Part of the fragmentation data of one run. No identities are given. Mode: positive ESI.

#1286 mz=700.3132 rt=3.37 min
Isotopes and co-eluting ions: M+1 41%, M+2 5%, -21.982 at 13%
659.2877 = 100

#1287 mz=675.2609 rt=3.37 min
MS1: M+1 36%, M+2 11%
675.2592 = 100 / 612.3707 = 42 / 303.3418 = 33 / 302.2101 = 71 / 112.9244 = 29 / 62.9515 = 33 / 60.9741 = 61

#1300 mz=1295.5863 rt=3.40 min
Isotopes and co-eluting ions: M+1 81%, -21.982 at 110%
659.2876 = 100 / 104.1074 = 3

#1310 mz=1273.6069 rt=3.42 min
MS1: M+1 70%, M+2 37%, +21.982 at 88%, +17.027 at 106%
637.3067 = 42 / 581.2440 = 100 / 525.1814 = 41 / 469.1189 = 9 / 393.0873 = 17 / 337.0241 = 15 / 239.0477 = 2 / 215.1430 = 3 / 147.1170 = 3 / 104.1076 = 3

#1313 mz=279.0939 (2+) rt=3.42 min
279.0938 = 100 / 261.2223 = 1 / 243.2097 = 1 / 219.0574 = 7 / 217.5190 = 1 / 201.0468 = 3 / 153.1272 = 1 / 149.1328 = 1 / 141.1276 = 1 / 137.1326 = 1 / 135.1170 = 1 / 127.1118 = 1 / 123.1172 = 1 / 121.1014 = 1 / 109.1014 = 2 / 107.0858 = 1 / 95.0862 = 2 / 93.0704 = 1 / 83.0861 = 1 / 81.0706 = 2 / 69.0705 = 1 / 67.0549 = 1 / 57.0706 = 1

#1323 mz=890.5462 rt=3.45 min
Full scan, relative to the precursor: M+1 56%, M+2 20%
637.3054 = 40 / 581.2443 = 100 / 525.1811 = 40 / 469.1192 = 8 / 393.0850 = 18 / 337.0244 = 15 / 327.3434 = 2 / 254.2472 = 5 / 228.9641 = 2

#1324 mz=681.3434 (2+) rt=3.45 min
584.2526 = 49 / 578.1219 = 45 / 570.4855 = 42 / 395.7128 = 39 / 334.4180 = 37 / 326.2855 = 49 / 326.2412 = 43 / 321.3943 = 41 / 269.5971 = 40 / 120.1572 = 36 / 104.1073 = 50 / 63.1414 = 44 / 60.9738 = 100 / 56.5566 = 39

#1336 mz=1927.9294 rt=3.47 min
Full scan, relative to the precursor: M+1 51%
638.3102 = 35 / 637.3064 = 100 / 582.2476 = 29 / 581.2437 = 98 / 526.1850 = 9 / 525.1810 = 30 / 469.1161 = 5 / 393.0870 = 9 / 337.0238 = 8

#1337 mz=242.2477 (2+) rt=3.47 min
242.2492 = 100 / 186.2219 = 23 / 184.2058 = 10 / 142.1592 = 29 / 88.0763 = 6

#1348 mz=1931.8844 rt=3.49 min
660.2919 = 3 / 659.2881 = 100 / 638.3127 = 2 / 637.3094 = 3 / 582.2471 = 2 / 216.3233 = 2

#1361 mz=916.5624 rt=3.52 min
637.3054 = 41 / 581.3391 = 6 / 581.2426 = 100 / 525.1806 = 46 / 469.1167 = 11 / 393.0880 = 20 / 337.0255 = 15 / 240.3028 = 4 / 198.0657 = 4 / 104.1075 = 6 / 89.0599 = 4

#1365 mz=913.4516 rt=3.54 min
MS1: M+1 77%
913.4514 = 100 / 886.8759 = 1 / 363.8696 = 1 / 261.8844 = 1 / 214.9584 = 2 / 214.9309 = 4 / 214.9085 = 3 / 154.0493 = 1 / 133.9899 = 1 / 65.9374 = 1

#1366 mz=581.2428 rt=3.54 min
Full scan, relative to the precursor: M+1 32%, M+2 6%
581.2433 = 93 / 525.1808 = 100 / 469.1178 = 34 / 413.0555 = 6 / 393.0866 = 44 / 337.0237 = 72 / 295.1100 = 4 / 239.0470 = 15 / 227.0473 = 3 / 214.9072 = 2 / 175.0155 = 2 / 147.1171 = 17 / 141.0704 = 4 / 91.0548 = 2 / 83.0498 = 14 / 60.9737 = 3 / 57.0706 = 17

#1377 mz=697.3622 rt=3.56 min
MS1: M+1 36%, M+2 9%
637.2997 = 24 / 636.1602 = 10 / 581.2416 = 100 / 525.1768 = 42 / 469.1168 = 14 / 400.2205 = 39 / 393.0866 = 32 / 337.0233 = 20 / 302.1638 = 15 / 171.0790 = 9 / 130.0519 = 10 / 60.9736 = 21 / 60.0813 = 20

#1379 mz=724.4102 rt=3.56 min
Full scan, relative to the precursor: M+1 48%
711.1306 = 3 / 326.7020 = 3 / 259.2590 = 3 / 248.8998 = 2 / 217.8231 = 10 / 212.2412 = 2 / 192.9369 = 2 / 88.1126 = 100

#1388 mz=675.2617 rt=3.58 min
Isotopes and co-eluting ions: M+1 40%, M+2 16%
675.2576 = 90 / 650.1018 = 43 / 456.0948 = 55 / 293.1466 = 100 / 89.0603 = 54 / 61.9713 = 44

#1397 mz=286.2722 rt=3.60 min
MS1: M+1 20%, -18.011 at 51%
286.2719 = 100 / 268.2994 = 2 / 241.2356 = 1 / 215.7691 = 2 / 58.0658 = 1

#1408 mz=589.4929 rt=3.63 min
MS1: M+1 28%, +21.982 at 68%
589.4943 = 100 / 572.4591 = 3 / 571.4882 = 3 / 554.4552 = 5 / 336.2498 = 5 / 308.2190 = 5 / 280.3054 = 2 / 255.1132 = 2 / 181.2323 = 2 / 60.9158 = 2

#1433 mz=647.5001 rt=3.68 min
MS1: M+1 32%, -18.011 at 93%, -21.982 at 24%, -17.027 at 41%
647.4926 = 100 / 350.2301 = 4 / 320.2564 = 4 / 318.2396 = 6 / 280.1530 = 7 / 271.0797 = 4 / 222.1141 = 3 / 220.1315 = 15 / 194.1145 = 6 / 184.0739 = 7 / 118.9306 = 3

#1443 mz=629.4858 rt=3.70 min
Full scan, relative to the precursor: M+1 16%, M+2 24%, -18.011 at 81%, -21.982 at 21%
629.4867 = 100 / 529.3987 = 2 / 527.2329 = 2 / 439.6880 = 2 / 350.2306 = 2 / 348.2175 = 7 / 334.2354 = 2 / 318.2399 = 2 / 269.1804 = 2 / 194.1159 = 2 / 159.8230 = 1 / 106.9778 = 1 / 89.0604 = 3 / 58.0533 = 1

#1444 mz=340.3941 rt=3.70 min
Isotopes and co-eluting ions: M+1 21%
340.3941 = 100 / 326.7858 = 1 / 211.1889 = 1 / 156.9080 = 1 / 154.1230 = 1 / 141.8636 = 1 / 136.1217 = 1 / 122.1047 = 1 / 121.1019 = 1 / 101.9236 = 1 / 97.1015 = 1 / 95.0860 = 1 / 93.0700 = 1 / 83.0860 = 1 / 81.0704 = 1 / 69.0704 = 2 / 67.0546 = 1 / 60.0812 = 1 / 57.0705 = 1 / 55.0548 = 1

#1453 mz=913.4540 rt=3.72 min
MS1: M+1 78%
913.4524 = 100 / 911.4525 = 1 / 807.6827 = 1 / 690.5423 = 1 / 380.7655 = 1 / 215.2316 = 5 / 168.0124 = 1 / 94.0782 = 1

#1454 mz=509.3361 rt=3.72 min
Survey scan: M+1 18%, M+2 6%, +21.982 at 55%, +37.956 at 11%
509.3358 = 12 / 466.2928 = 100 / 448.2837 = 20 / 386.3265 = 4 / 346.3343 = 23 / 338.3879 = 2 / 296.3620 = 2 / 269.1492 = 3 / 195.0033 = 7 / 194.0207 = 2 / 179.9116 = 2 / 145.9974 = 4 / 120.9665 = 7 / 100.1129 = 4 / 60.9763 = 5

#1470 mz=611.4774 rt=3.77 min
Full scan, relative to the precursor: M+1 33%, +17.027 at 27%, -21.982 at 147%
611.4766 = 100 / 332.2207 = 12 / 330.2021 = 2 / 284.0216 = 2 / 214.9828 = 14 / 200.9570 = 2 / 168.1518 = 2 / 89.0600 = 2 / 70.9903 = 2 / 60.9121 = 4

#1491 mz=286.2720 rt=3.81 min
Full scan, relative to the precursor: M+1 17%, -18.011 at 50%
286.2719 = 100 / 241.2359 = 1 / 215.7648 = 2

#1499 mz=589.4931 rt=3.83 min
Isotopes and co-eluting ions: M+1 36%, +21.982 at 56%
589.4929 = 100 / 572.4691 = 2 / 571.4896 = 3 / 554.4597 = 4 / 523.1319 = 1 / 336.2535 = 4 / 308.2198 = 7

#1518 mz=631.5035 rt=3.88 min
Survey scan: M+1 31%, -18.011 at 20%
631.5006 = 100 / 474.3886 = 1 / 460.3773 = 2 / 415.3502 = 1 / 352.2479 = 2 / 350.2304 = 9 / 349.2094 = 1 / 336.2517 = 3 / 335.2374 = 1 / 334.2369 = 3 / 318.2409 = 4 / 302.1653 = 1 / 250.1414 = 4 / 220.1317 = 3 / 194.1152 = 2 / 60.9745 = 2

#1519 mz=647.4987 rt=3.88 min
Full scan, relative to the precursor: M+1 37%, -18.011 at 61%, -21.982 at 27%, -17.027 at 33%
647.4892 = 100 / 629.4808 = 5 / 493.9137 = 6 / 334.2378 = 6 / 318.2391 = 6 / 280.1516 = 17 / 264.2231 = 5 / 236.1257 = 5 / 223.1157 = 9 / 220.1310 = 40 / 208.1312 = 7 / 194.1150 = 17 / 184.0731 = 9 / 150.0886 = 7 / 65.9817 = 4 / 60.9715 = 10

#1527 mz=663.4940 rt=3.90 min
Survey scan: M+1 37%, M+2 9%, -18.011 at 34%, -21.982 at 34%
663.4879 = 100 / 495.2666 = 6 / 458.7583 = 2 / 366.2246 = 44 / 361.3552 = 3 / 340.1670 = 2 / 320.2550 = 21 / 273.9468 = 2 / 210.1102 = 35 / 196.0946 = 15 / 192.0997 = 2 / 184.0726 = 4 / 180.1000 = 12 / 164.1054 = 3

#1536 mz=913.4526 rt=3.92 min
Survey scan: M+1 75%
913.4510 = 100 / 451.2039 = 1 / 108.8595 = 1 / 69.0380 = 1 / 66.0216 = 1

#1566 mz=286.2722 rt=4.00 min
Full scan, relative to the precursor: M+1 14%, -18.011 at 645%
286.2720 = 100 / 241.2356 = 2 / 215.7741 = 2 / 215.7482 = 1 / 179.0796 = 1 / 91.8600 = 1 / 58.0658 = 1 / 57.0706 = 1

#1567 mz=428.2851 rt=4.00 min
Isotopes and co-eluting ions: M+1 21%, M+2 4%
428.2845 = 100 / 372.2219 = 1 / 325.3301 = 1 / 216.1305 = 2 / 216.1056 = 1 / 121.0637 = 1 / 103.8531 = 1 / 85.0289 = 3

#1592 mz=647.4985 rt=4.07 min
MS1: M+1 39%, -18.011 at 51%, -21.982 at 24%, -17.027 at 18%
647.4905 = 100 / 519.3766 = 6 / 350.2278 = 8 / 336.2504 = 7 / 334.2336 = 9 / 320.2563 = 9 / 318.2387 = 6 / 311.7384 = 6 / 280.1511 = 35 / 223.1189 = 11 / 220.1308 = 46 / 215.2326 = 39 / 208.1308 = 7 / 206.1151 = 9 / 194.1155 = 26 / 150.0883 = 8 / 115.9313 = 5 / 95.9934 = 5

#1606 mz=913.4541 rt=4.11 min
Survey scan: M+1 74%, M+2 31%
913.4515 = 100 / 801.9902 = 1 / 304.9234 = 1 / 302.1651 = 4 / 246.0770 = 1 / 144.9105 = 2 / 101.0593 = 1

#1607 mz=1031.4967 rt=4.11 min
1031.4939 = 100 / 925.4655 = 2 / 835.3970 = 2 / 759.3805 = 2 / 669.3809 = 2 / 389.7856 = 2 / 345.0307 = 2 / 162.0596 = 2

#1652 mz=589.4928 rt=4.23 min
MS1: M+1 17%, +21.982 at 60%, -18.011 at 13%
589.4913 = 100 / 571.4850 = 3 / 512.1205 = 2 / 395.7304 = 2 / 336.2530 = 5 / 308.2204 = 4 / 292.2273 = 2 / 263.2753 = 2 / 214.8862 = 17 / 180.9469 = 2 / 60.9376 = 3 / 60.9347 = 4

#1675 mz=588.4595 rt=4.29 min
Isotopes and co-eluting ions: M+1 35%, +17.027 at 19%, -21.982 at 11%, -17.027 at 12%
588.4628 = 100 / 400.0595 = 2 / 385.6626 = 2 / 324.9198 = 2 / 320.2559 = 13 / 319.2257 = 3 / 292.2240 = 9 / 291.1934 = 5 / 290.1268 = 2 / 225.1823 = 2 / 214.8857 = 16 / 60.9361 = 4

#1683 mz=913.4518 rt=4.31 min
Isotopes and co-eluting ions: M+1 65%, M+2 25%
913.4511 = 100 / 842.7740 = 2 / 703.1418 = 2 / 257.0432 = 2 / 149.9002 = 2

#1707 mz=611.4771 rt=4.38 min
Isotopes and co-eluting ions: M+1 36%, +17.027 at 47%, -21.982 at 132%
611.4767 = 100 / 332.2198 = 24 / 255.2325 = 2 / 214.8232 = 19 / 139.8543 = 2 / 60.9611 = 3 / 60.9580 = 3

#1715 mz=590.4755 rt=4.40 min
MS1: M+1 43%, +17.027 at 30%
590.4787 = 100 / 320.2567 = 16 / 292.2259 = 11 / 215.7740 = 7 / 133.0855 = 1 / 128.8448 = 1 / 115.9170 = 1 / 100.0116 = 1 / 89.0602 = 2 / 88.0068 = 1 / 58.9986 = 1

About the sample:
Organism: Mus musculus
Mass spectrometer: Thermo Q Exactive HF-X Orbitrap
Study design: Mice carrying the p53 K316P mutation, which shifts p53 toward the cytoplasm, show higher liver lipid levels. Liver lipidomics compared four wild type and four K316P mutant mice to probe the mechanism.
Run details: method: reversed phase C18 lipidomics, positive/negative switching; strain: C57BL/6J; extract: water/methanol/MTBE liquid-liquid partition; material: liver; genotype: p53 K316P mutant
Dataset: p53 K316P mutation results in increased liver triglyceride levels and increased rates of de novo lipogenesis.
